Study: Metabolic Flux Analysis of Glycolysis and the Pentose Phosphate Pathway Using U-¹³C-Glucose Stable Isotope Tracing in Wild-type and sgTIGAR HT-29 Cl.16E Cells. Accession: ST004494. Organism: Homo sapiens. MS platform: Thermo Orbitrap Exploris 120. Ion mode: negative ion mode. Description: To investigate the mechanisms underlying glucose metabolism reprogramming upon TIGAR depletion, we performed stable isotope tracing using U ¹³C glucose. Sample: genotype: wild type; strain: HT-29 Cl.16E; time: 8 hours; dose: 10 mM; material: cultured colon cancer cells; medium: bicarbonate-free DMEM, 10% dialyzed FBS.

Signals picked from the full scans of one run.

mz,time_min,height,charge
176.019,6.62,4.4e5,-
203.082,6.62,4.1e5,-
89.024,6.62,3.8e5,-
353.004,6.62,3.0e5,-
256.085,6.62,4.4e5,-
296.565,6.62,3.2e5,-
179.046,6.62,3.1e5,-
564.557,6.62,2.5e5,2
299.073,6.62,2.1e5,-
288.066,6.62,2.0e5,-
868.127,6.62,2.0e5,2
133.014,6.63,1.8e6,-
254.078,6.63,1.4e6,-
87.009,6.63,1.3e6,-
173.009,6.63,1.2e6,1
143.046,6.63,1.1e6,-
136.024,6.63,9.2e5,-
201.071,6.63,6.5e5,-
560.546,6.63,6.2e5,-
90.019,6.63,5.3e5,-
137.028,6.63,4.5e5,-
639.148,6.63,4.5e5,1
482.102,6.63,3.9e5,-
277.106,6.63,3.7e5,-
620.162,6.63,3.0e5,1
558.136,6.63,2.4e5,-
316.561,6.63,2.3e5,-
258.092,6.63,2.2e5,-
89.043,6.63,2.2e5,-
484.109,6.63,2.0e5,-
203.087,6.63,1.3e6,-
128.035,6.63,1.2e6,1
177.023,6.63,1.0e6,-
310.090,6.63,4.8e5,-
342.062,6.63,4.3e5,-
130.999,6.63,3.8e5,-
318.066,6.63,3.4e5,-
179.029,6.63,3.1e5,-
651.108,6.63,2.3e5,-
607.121,6.63,2.2e5,-
154.947,6.63,2.1e5,-
203.050,6.63,2.0e5,-
158.939,6.63,2.0e5,-
311.093,6.63,1.9e5,-
637.141,6.64,1.4e6,-
308.083,6.64,1.2e6,1
340.055,6.64,1.2e6,1
297.067,6.64,7.8e5,2
129.019,6.64,5.7e5,-
309.077,6.64,5.3e5,2
131.026,6.64,5.2e5,-
317.063,6.64,5.2e5,2
210.088,6.64,3.3e5,-
286.050,6.64,2.9e5,-
95.025,6.64,2.8e5,-
869.631,6.64,2.6e5,2
296.063,6.64,9.3e5,-
316.060,6.64,7.3e5,-
130.023,6.64,4.3e5,-
649.101,6.64,2.9e5,-
560.043,6.64,2.7e5,-
298.070,6.64,2.7e5,-
209.155,6.64,2.1e5,-
281.038,6.64,1.3e6,-
255.082,6.64,2.2e5,-
670.070,6.64,2.0e5,-
87.036,6.65,2.4e5,-
134.009,6.65,2.0e5,-
141.017,6.66,9.6e5,-
337.041,6.66,2.2e5,-
175.016,6.67,1.4e6,-
638.144,6.67,5.8e5,-
85.029,6.67,3.0e5,-
334.026,6.67,3.0e5,-
667.064,6.68,1.5e6,1
669.072,6.68,6.9e5,1
333.029,6.68,5.7e5,-
671.080,6.68,4.1e5,1
659.123,6.68,3.3e5,1
361.996,6.68,2.9e5,-
339.047,6.68,2.2e5,-
655.109,6.68,9.3e5,-
334.032,6.68,3.5e5,-
168.989,6.69,8.0e5,-
657.116,6.69,6.4e5,1
92.034,6.69,2.3e5,-
101.061,6.69,2.2e5,-
448.037,6.69,7.1e5,1
677.090,6.69,4.9e5,1
656.112,6.69,2.7e5,-
114.019,6.70,1.8e6,-
447.034,6.70,1.1e6,-
442.017,6.70,5.8e5,-
679.098,6.70,3.3e5,1
78.959,6.70,9.5e5,-
135.021,6.71,6.9e5,-
141.017,6.71,1.7e6,-
175.016,6.71,4.9e5,-
136.024,6.72,6.9e5,-
189.040,6.72,2.7e5,-
